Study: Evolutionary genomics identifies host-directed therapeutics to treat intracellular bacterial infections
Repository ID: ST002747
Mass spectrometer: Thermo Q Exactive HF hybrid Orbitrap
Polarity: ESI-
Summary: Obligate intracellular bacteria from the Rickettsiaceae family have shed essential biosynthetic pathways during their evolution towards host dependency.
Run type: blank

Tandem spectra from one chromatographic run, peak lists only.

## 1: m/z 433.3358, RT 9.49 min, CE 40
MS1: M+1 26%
#Mass	Relative intensity
59.012	1000
252.102	200
301.779	413
301.813	289
353.686	195

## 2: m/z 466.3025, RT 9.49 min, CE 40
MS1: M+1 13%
#Mass	Relative intensity
61.987	1000
104.050	453
240.878	498
301.783	869

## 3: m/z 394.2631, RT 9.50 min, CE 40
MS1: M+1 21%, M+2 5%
#Mass	Relative intensity
59.013	145
61.978	156
61.987	1000
66.012	135
145.823	154
301.784	294

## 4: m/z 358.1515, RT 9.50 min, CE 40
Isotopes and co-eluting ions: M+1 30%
#Mass	Relative intensity
59.013	1000
107.860	254
184.043	787
301.800	373

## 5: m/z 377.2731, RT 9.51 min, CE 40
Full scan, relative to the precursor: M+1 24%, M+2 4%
#Mass	Relative intensity
50.586	251
58.953	277
61.987	317
106.581	284
301.787	1000

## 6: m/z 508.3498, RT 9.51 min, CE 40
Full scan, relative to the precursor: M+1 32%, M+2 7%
#Mass	Relative intensity
61.987	1000
148.012	223
155.066	269
301.787	587

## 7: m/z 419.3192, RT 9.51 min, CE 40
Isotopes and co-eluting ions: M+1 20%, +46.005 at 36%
#Mass	Relative intensity
57.060	415
59.013	1000
66.072	396
102.915	383
166.102	415
168.198	435
241.975	453
301.797	649

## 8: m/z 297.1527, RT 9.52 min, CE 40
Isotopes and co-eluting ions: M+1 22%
#Mass	Relative intensity
183.011	417
297.153	1000

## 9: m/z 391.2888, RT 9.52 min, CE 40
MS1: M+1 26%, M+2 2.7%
#Mass	Relative intensity
59.013	1000

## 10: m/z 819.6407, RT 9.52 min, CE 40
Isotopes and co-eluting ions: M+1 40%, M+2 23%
#Mass	Relative intensity
61.025	183
99.091	215
134.093	223
301.794	364
485.998	251
627.521	1000
759.617	333

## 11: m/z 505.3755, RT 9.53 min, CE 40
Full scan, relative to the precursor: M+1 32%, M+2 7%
#Mass	Relative intensity
50.918	54
54.051	49
59.013	1000
105.139	48
187.029	61
301.789	124
302.095	55
310.741	51
445.351	86

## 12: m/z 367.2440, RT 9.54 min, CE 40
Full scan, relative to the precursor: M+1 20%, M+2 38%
#Mass	Relative intensity
61.988	421
202.986	882
301.797	1000

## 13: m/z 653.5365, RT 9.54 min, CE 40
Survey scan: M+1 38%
#Mass	Relative intensity
59.013	1000
108.149	190
290.805	222
301.789	390

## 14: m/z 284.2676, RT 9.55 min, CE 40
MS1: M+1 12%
#Mass	Relative intensity
50.519	47
51.581	55
56.168	41
60.280	44
69.646	45
76.397	49
91.429	50
156.091	51
284.268	1000

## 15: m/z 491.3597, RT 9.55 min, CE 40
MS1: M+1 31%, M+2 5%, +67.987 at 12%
#Mass	Relative intensity
100.103	330
147.026	373
216.044	504
222.091	368
301.802	1000
381.364	415

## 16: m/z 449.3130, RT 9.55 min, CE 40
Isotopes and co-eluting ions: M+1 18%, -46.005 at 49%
#Mass	Relative intensity
61.987	982
127.094	933
151.821	911
171.073	921
301.779	1000

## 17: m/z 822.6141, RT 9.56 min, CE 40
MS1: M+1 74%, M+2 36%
#Mass	Relative intensity
57.870	32
61.987	1000
90.714	42
95.847	39
205.408	44
301.790	163

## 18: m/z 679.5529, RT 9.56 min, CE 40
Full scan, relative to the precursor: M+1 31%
#Mass	Relative intensity
59.013	1000
61.987	229
95.866	229
244.285	253
273.006	209
301.774	281
301.807	301
567.924	248

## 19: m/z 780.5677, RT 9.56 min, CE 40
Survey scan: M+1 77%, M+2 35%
#Mass	Relative intensity
61.987	1000
66.008	69
89.020	70
97.084	61
301.772	133
301.805	101
427.443	76

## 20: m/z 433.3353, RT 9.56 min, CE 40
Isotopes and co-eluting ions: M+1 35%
#Mass	Relative intensity
59.013	1000
171.100	229
301.777	391
351.068	252

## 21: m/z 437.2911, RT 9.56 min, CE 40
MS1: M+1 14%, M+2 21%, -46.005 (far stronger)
#Mass	Relative intensity
55.037	379
59.013	1000
105.933	377
170.080	416
205.760	388

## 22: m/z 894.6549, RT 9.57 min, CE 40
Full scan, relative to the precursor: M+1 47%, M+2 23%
#Mass	Relative intensity
71.022	533
152.934	613
170.934	551
300.064	666
301.796	1000
307.818	600
615.953	583
757.720	814

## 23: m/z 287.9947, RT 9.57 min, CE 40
#Mass	Relative intensity
59.013	1000
87.146	79
98.371	70
122.263	69
157.693	91
159.701	77
181.045	72
215.988	70

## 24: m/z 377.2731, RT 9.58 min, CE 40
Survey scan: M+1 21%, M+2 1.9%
#Mass	Relative intensity
103.157	382
110.113	390
209.711	400
220.589	381
261.143	413
301.801	1000
349.528	482

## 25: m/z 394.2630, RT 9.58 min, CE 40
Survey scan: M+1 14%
#Mass	Relative intensity
59.013	270
61.987	1000
101.982	163
174.165	172
254.905	189
301.782	503
312.176	195
374.985	225

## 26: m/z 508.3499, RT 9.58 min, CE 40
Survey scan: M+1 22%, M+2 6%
#Mass	Relative intensity
51.943	159
52.029	154
61.987	1000
201.962	178
231.079	161
271.988	208
301.793	454

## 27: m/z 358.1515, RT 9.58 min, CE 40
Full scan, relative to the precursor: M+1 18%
#Mass	Relative intensity
59.013	1000
76.033	306
134.859	276
181.864	341
184.043	807
301.794	411

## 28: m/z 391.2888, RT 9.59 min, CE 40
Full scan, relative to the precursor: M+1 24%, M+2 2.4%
#Mass	Relative intensity
59.013	1000

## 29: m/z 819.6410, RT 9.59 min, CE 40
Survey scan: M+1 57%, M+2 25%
#Mass	Relative intensity
67.933	226
169.847	264
301.794	461
627.529	1000
759.612	646
770.387	327

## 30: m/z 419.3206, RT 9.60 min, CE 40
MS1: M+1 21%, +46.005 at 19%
#Mass	Relative intensity
59.012	1000
115.087	438
243.155	491
385.961	432

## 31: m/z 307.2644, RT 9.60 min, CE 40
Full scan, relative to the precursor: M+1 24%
#Mass	Relative intensity
112.970	110
159.322	101
168.042	97
281.584	122
307.264	1000

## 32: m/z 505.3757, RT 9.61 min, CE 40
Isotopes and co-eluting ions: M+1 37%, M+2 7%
#Mass	Relative intensity
59.013	1000
61.051	44
164.158	51
239.051	45
280.924	44
301.792	95

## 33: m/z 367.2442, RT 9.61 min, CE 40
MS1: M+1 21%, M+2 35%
#Mass	Relative intensity
112.039	591
157.176	741
229.196	687
301.782	1000

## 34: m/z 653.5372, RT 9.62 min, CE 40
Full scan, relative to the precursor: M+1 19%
#Mass	Relative intensity
59.013	1000
64.973	226
82.051	274
219.046	226
301.809	287
420.812	257

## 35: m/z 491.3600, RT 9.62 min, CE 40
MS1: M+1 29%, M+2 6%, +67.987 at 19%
#Mass	Relative intensity
53.970	493
117.146	479
286.979	608
301.798	1000
335.262	498
364.853	585
429.464	509

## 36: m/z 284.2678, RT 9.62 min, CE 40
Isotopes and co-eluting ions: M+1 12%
#Mass	Relative intensity
56.815	45
106.554	48
110.126	46
127.608	50
196.389	51
284.268	1000

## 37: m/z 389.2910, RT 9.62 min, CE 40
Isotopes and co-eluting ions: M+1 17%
#Mass	Relative intensity
59.012	1000
65.074	242
154.816	228
165.130	236
301.788	360
369.103	224

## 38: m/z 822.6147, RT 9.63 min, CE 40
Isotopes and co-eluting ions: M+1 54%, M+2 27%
#Mass	Relative intensity
61.987	1000
171.006	34
176.158	41
301.797	76
554.935	38

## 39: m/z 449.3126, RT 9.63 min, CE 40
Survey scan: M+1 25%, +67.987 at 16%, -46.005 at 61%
#Mass	Relative intensity
69.633	932
153.185	965
181.945	870
182.381	1000
224.378	958
243.541	872

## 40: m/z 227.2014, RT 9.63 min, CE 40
#Mass	Relative intensity
50.364	74
65.555	81
66.867	73
102.574	69
112.975	67
142.833	78
217.341	74
227.202	1000

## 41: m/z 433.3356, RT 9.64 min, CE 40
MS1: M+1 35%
#Mass	Relative intensity
59.013	1000
61.987	231
144.348	212
301.807	672

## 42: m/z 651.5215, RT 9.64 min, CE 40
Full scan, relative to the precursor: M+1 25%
#Mass	Relative intensity
59.013	1000
59.048	271
107.985	235
115.992	260
301.789	452
354.345	267

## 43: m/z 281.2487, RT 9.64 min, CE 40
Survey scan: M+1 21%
#Mass	Relative intensity
281.162	5
281.171	5
281.249	1000

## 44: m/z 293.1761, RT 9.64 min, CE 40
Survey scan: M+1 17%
#Mass	Relative intensity
71.013	58
96.959	331
136.089	184
192.115	220
193.159	435
205.124	53
220.147	541
221.154	1000
236.105	634
249.186	114
291.036	52
293.178	646

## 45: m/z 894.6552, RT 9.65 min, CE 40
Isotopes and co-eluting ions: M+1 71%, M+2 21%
#Mass	Relative intensity
78.103	357
121.944	474
247.952	410
301.765	498
301.801	1000
358.854	356
395.397	466
594.703	430
860.967	420

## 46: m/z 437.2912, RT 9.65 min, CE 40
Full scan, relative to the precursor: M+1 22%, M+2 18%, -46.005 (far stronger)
#Mass	Relative intensity
52.195	361
59.013	1000
70.475	342
107.278	413
279.681	387
301.804	434

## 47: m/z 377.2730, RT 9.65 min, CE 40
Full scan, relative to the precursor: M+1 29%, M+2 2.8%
#Mass	Relative intensity
57.969	446
60.618	448
61.276	413
65.632	471
105.442	413
301.803	1000

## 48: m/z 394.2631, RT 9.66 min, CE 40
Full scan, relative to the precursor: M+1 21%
#Mass	Relative intensity
59.013	258
61.987	1000
111.040	115
119.114	116
120.950	146
312.170	176
345.137	149

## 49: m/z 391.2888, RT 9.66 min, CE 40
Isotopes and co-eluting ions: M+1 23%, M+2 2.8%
#Mass	Relative intensity
59.013	1000
331.267	22

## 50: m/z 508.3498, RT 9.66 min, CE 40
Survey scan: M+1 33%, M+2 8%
#Mass	Relative intensity
61.987	1000
122.838	201
181.056	244
321.843	199

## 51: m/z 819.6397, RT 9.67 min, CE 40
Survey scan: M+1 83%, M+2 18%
#Mass	Relative intensity
83.997	256
96.968	276
105.037	203
108.874	214
169.005	258
301.786	287
412.230	255
627.523	1000
759.621	723

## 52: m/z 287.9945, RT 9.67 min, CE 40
#Mass	Relative intensity
54.920	82
59.013	1000
62.885	74
63.975	70
110.990	70
283.807	75

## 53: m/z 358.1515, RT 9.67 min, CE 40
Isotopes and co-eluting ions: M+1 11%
#Mass	Relative intensity
59.013	1000
142.891	285
184.043	487
276.174	269
301.787	532

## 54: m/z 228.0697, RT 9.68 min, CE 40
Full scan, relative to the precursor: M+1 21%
#Mass	Relative intensity
53.061	99
92.049	193
108.020	120
121.865	103
141.001	417
156.012	1000
228.070	890

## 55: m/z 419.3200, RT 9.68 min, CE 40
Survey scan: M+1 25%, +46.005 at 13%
#Mass	Relative intensity
59.013	1000
61.987	364
95.862	372
231.224	370
301.782	415

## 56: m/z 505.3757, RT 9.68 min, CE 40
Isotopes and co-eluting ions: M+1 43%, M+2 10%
#Mass	Relative intensity
59.013	1000
59.990	44
123.993	44
301.799	103

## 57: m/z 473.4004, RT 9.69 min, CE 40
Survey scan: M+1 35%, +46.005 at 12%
#Mass	Relative intensity
61.987	115
96.964	66
135.124	65
159.197	77
272.849	73
301.810	89
323.699	68
473.400	1000

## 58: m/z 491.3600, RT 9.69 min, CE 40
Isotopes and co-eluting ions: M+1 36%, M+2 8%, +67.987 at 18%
#Mass	Relative intensity
59.557	392
63.587	442
84.764	438
138.788	432
161.391	371
301.798	1000
467.171	472

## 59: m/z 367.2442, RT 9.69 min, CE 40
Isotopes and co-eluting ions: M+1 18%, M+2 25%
#Mass	Relative intensity
116.959	813
160.850	1000
238.813	783

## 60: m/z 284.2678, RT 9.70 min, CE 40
#Mass	Relative intensity
66.930	55
83.001	57
253.263	52
284.268	1000

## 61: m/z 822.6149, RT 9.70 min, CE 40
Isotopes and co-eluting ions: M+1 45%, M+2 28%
#Mass	Relative intensity
61.987	1000
68.956	32
212.251	34
301.803	38
788.682	38

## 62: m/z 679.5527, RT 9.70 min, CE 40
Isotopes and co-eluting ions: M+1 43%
#Mass	Relative intensity
59.013	1000
105.849	377
153.194	345
301.790	594
325.373	320
572.663	334

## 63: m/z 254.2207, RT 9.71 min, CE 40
#Mass	Relative intensity
55.173	55
59.010	59
81.194	65
99.758	84
143.303	80
245.783	72
254.221	1000

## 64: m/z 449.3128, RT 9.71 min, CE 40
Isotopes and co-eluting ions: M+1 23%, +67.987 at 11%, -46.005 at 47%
#Mass	Relative intensity
64.028	319
106.943	319
140.909	293
301.785	1000

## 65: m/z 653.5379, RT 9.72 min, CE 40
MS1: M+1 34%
#Mass	Relative intensity
59.012	1000
66.039	157
190.118	153
219.045	174
260.073	167
301.798	260

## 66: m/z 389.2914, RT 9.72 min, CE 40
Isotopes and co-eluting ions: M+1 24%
#Mass	Relative intensity
59.013	1000
164.178	278
184.047	251
301.770	362
301.804	441

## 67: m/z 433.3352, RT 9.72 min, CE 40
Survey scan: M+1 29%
#Mass	Relative intensity
59.013	1000
136.106	176
138.974	169
301.790	396
334.761	211

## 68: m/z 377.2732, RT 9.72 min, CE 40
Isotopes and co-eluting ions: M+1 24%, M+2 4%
#Mass	Relative intensity
161.923	419
236.040	509
301.786	1000
370.292	492

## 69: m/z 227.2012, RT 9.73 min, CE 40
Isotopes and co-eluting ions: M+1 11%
#Mass	Relative intensity
181.884	71
185.045	105
220.066	83
227.201	1000

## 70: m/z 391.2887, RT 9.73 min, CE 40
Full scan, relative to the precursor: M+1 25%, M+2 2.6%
#Mass	Relative intensity
59.013	1000

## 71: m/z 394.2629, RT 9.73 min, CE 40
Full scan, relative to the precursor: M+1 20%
#Mass	Relative intensity
59.013	215
61.987	1000
111.142	169
134.096	181
204.833	216
301.784	900
366.257	201

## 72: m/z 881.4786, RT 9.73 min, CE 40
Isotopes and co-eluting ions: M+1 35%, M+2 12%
#Mass	Relative intensity
61.987	1000
277.248	41
301.764	39
301.799	125
416.378	40

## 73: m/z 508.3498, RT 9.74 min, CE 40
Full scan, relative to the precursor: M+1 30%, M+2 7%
#Mass	Relative intensity
61.987	1000
186.115	180
245.803	190
301.756	177
301.796	339

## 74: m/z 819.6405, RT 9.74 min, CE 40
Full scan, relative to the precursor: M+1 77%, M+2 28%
#Mass	Relative intensity
151.890	272
211.148	269
471.791	312
499.582	274
627.522	1000
759.616	674
